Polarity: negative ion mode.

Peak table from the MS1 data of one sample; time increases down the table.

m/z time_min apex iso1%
151.918 18.21 4.8e0 -
138.902 18.22 6.1e0 -
510.714 18.25 5.1e0 -
622.624 18.25 4.1e0 -
152.894 18.26 2.6e1 -
130.889 18.26 1.1e1 -
218.868 18.27 3.3e1 -
469.773 18.27 1.9e1 -
156.886 18.27 5.9e0 -
159.886 18.27 5.1e0 -
375.795 18.27 5.1e0 -
728.602 18.27 4.1e0 -
103.917 18.28 2.1e1 -
188.859 18.28 5.1e0 -
134.988 18.29 9.1e0 -
478.719 18.29 6.1e0 -
145.867 18.29 5.1e0 -
104.925 18.29 5.1e0 -
116.928 18.30 1.7e1 -
206.916 18.30 7.1e0 -
424.778 18.31 1.5e1 -
605.659 18.31 5.7e0 -
180.891 18.32 1.2e1 -
393.799 18.32 5.1e0 -
508.693 18.33 9.1e0 -
206.970 18.34 2.2e1 -
103.920 18.34 1.5e1 -
150.913 18.35 1.0e1 -
333.791 18.35 7.1e0 -
115.922 18.36 7.1e0 -
560.668 18.36 6.1e0 -
118.989 18.36 5.1e0 -
615.686 18.37 1.1e1 -
180.900 18.37 8.1e0 -
319.799 18.37 7.1e0 -
202.928 18.37 4.1e0 -
525.696 18.38 1.1e1 -
379.773 18.38 1.0e1 -
105.935 18.38 9.1e0 -
132.863 18.38 6.1e0 -
114.943 18.38 5.1e0 -
290.793 18.38 8.5e0 -
136.898 18.38 7.0e0 -
158.891 18.38 6.1e0 -
172.874 18.39 8.1e0 -
401.785 18.39 5.1e0 -
554.694 18.40 1.1e1 -
159.886 18.40 7.9e0 -
703.622 18.40 4.1e0 -
458.714 18.40 3.0e0 -
260.809 18.40 3.0e0 -
160.887 18.41 7.1e0 -
270.844 18.41 6.1e0 -
609.738 18.41 3.0e0 -
174.874 18.42 1.9e1 -
206.968 18.42 1.3e1 -
229.012 18.42 6.1e0 -
208.833 18.42 5.1e0 -
632.589 18.43 3.0e0 -
672.653 18.43 3.0e0 -
262.847 18.45 2.9e1 -
307.854 18.46 3.0e1 -
150.913 18.46 9.1e0 -
615.665 18.46 7.4e0 -
679.562 18.47 4.1e0 -
118.991 18.48 7.7e0 -
352.746 18.48 2.0e0 -
156.888 18.49 1.1e1 -
134.862 18.49 6.1e0 -
453.770 18.50 1.1e1 -
347.788 18.50 5.1e0 -
348.801 18.51 6.1e0 -
117.928 18.51 5.1e0 -
194.895 18.51 5.1e0 -
352.841 18.52 1.7e1 -
105.933 18.52 8.1e0 -
626.689 18.52 4.1e0 -
606.649 18.52 3.0e0 -
259.868 18.52 3.0e0 -
683.621 18.52 3.0e0 -
142.902 18.52 3.0e0 -
432.773 18.52 2.0e0 -
219.863 18.53 6.1e0 -
159.891 18.54 1.5e1 -
116.924 18.54 1.2e1 -
104.926 18.54 5.1e0 -
101.938 18.54 5.1e0 -
697.631 18.54 4.1e0 -
162.890 18.55 1.4e1 -
176.851 18.55 7.1e0 -
582.691 18.55 3.0e0 -
132.912 18.55 2.0e0 -
183.012 18.56 2.0e1 -
152.899 18.56 1.5e1 -
145.926 18.56 1.4e1 -
572.696 18.56 7.1e0 -
128.921 18.56 4.1e0 -
425.779 18.56 2.0e0 -
134.983 18.57 1.1e1 -
215.856 18.57 5.1e0 -
459.718 18.58 3.8e0 -
658.621 18.59 6.1e0 -
143.896 18.59 3.0e0 -
218.868 18.60 1.4e1 -
146.891 18.60 1.1e1 -
180.900 18.60 8.1e0 -
216.820 18.60 5.1e0 -
144.894 18.60 4.1e0 -
118.939 18.60 3.0e0 -
534.750 18.60 3.0e0 -
308.860 18.61 5.1e0 -
100.954 18.61 5.1e0 -
183.015 18.62 2.1e1 -
337.802 18.62 2.0e0 -
146.937 18.63 2.7e1 -
178.971 18.63 1.5e1 -
424.773 18.63 1.0e1 -
271.866 18.64 3.0e0 -
263.858 18.65 2.1e1 -
101.940 18.65 4.1e0 -
440.754 18.65 3.3e0 -
165.894 18.65 2.0e0 -
160.892 18.65 1.0e1 -
233.918 18.65 2.0e0 -
673.630 18.65 2.0e0 -
162.975 18.66 1.5e1 -
174.871 18.66 1.3e1 -
145.928 18.66 9.7e0 -
301.869 18.66 3.0e0 -
263.864 18.68 2.5e1 -
217.856 18.68 1.6e1 -
396.819 18.68 4.1e0 -
307.845 18.69 1.7e1 -
158.895 18.69 6.1e0 -
132.908 18.70 2.0e0 -
162.930 18.71 4.1e0 -
471.769 18.71 3.0e0 -
183.009 18.72 1.4e1 -
218.862 18.72 1.3e1 -
671.615 18.72 3.2e0 -
262.853 18.73 1.8e1 -
134.988 18.73 1.4e1 -
134.866 18.73 4.1e0 -
344.839 18.73 3.0e0 -
144.934 18.73 3.0e0 -
117.934 18.74 7.0e0 -
143.898 18.75 3.0e0 -
178.980 18.76 1.0e1 -
162.977 18.77 1.8e1 -
336.855 18.77 9.3e0 -
152.895 18.77 9.1e0 -
113.938 18.77 3.0e0 -
144.945 18.77 3.0e0 -
724.564 18.77 2.0e0 -
183.015 18.78 1.6e1 -
159.884 18.78 7.1e0 -
147.892 18.78 4.1e0 -
353.845 18.78 2.0e0 -
115.917 18.80 5.1e0 -
130.885 18.80 4.1e0 -
603.720 18.82 2.0e0 -
150.909 18.82 9.1e0 -
164.891 18.82 9.1e0 -
100.933 18.82 5.1e0 -
350.858 18.84 4.1e0 -
190.921 18.86 2.6e1 -
162.978 18.86 1.6e1 -
229.011 18.87 6.1e0 -
117.929 18.87 6.1e0 -
512.743 18.87 3.0e0 -
142.888 18.87 3.0e0 -
379.782 18.87 8.1e0 -
114.943 18.87 4.1e0 -
129.883 18.87 4.1e0 -
150.974 18.87 2.0e0 -
116.929 18.88 1.0e1 -
152.895 18.88 8.1e0 -
101.945 18.88 5.1e0 -
158.890 18.89 1.2e1 -
615.698 18.89 3.0e0 -
496.742 18.89 3.0e0 -
160.892 18.91 1.0e1 -
145.922 18.91 8.1e0 -
210.945 18.93 6.1e0 -
115.922 18.93 3.0e0 -
221.834 18.93 3.0e0 -
656.641 18.93 3.0e0 -
129.878 18.94 7.2e0 -
112.983 18.95 3.0e0 -
576.654 18.95 2.0e0 -
134.986 18.97 1.8e1 -
263.857 18.97 1.7e1 -
156.895 18.97 9.1e0 -
117.935 18.97 6.1e0 -
150.912 18.97 4.1e0 -
174.877 18.98 1.1e1 -
180.893 18.98 6.1e0 -
142.892 18.98 6.1e0 -
190.925 18.98 3.1e1 -
173.868 18.98 2.3e1 -
101.940 18.98 5.1e0 -
144.900 18.98 4.1e0 -
136.873 18.99 5.1e0 -
146.935 19.01 1.7e1 -
103.918 19.01 1.4e1 -
116.925 19.01 1.4e1 -
145.927 19.01 7.1e0 -
115.922 19.01 3.0e0 -
102.945 19.04 3.4e1 -
262.851 19.04 1.8e1 -
162.889 19.04 1.6e1 -
176.852 19.04 5.1e0 -
254.833 19.04 3.0e0 -
206.968 19.04 2.0e1 -
145.931 19.04 1.2e1 -
158.896 19.04 6.1e0 -
142.944 19.05 5.1e0 -
270.855 19.05 5.1e0 -
335.777 19.05 4.1e0 -
207.918 19.06 5.4e0 -
101.940 19.06 5.1e0 -
150.911 19.07 8.1e0 -
164.898 19.07 6.1e0 -
388.794 19.07 4.1e0 -
418.773 19.07 3.0e0 -
178.973 19.08 1.3e1 -
183.013 19.09 1.7e1 -
335.777 19.09 4.1e0 -
116.925 19.10 1.7e1 -
134.987 19.10 1.5e1 -
152.887 19.10 6.4e0 -
217.858 19.11 1.7e1 -
146.938 19.12 2.3e1 -
104.928 19.12 5.1e0 -
263.861 19.13 1.6e1 -
118.987 19.13 1.1e1 -
144.895 19.13 3.0e0 -
150.915 19.15 1.1e1 -
619.997 19.16 3.0e0 -
217.858 19.17 1.6e1 -
145.928 19.19 1.3e1 -
152.896 19.19 1.1e1 -
218.854 19.19 1.1e1 -
335.797 19.19 3.0e0 -
352.854 19.20 6.1e0 -
162.983 19.21 2.0e1 -
116.929 19.23 1.9e1 -
210.953 19.23 6.1e0 -
376.774 19.23 2.0e0 -
144.889 19.24 4.1e0 -
115.920 19.24 4.1e0 -
100.948 19.24 3.0e0 -
145.877 19.24 3.0e0 -
161.892 19.25 9.6e0 -
134.865 19.25 6.1e0 -
159.888 19.26 1.0e1 -
414.750 19.26 2.0e0 -
117.927 19.27 5.1e0 -
105.936 19.28 5.1e0 -
146.933 19.29 1.8e1 -
174.883 19.29 5.7e0 -
130.881 19.29 4.1e0 -
180.894 19.30 3.0e0 -
146.936 19.32 1.9e1 -
159.895 19.32 6.1e0 -
183.014 19.33 2.0e1 -
138.011 19.33 4.1e0 -
343.796 19.33 4.1e0 -
395.826 19.35 2.0e0 -
611.131 19.36 7.3e0 -
190.921 19.37 2.2e1 -
118.989 19.37 1.2e1 -
101.936 19.37 4.1e0 -
469.781 19.37 7.1e0 -
164.891 19.37 5.1e0 -
573.668 19.37 2.0e0 -
160.888 19.38 9.1e0 -
223.938 19.38 2.0e0 -
103.919 19.39 1.4e1 -
158.885 19.39 6.7e0 -
117.929 19.39 6.0e0 -
207.912 19.39 5.1e0 -
180.853 19.40 4.1e0 -
186.880 19.41 3.0e0 -
180.898 19.42 6.1e0 -
146.939 19.44 2.1e1 -
118.993 19.44 6.1e0 -
118.936 19.44 3.0e0 -
174.870 19.45 6.1e0 -
152.893 19.46 7.1e0 -
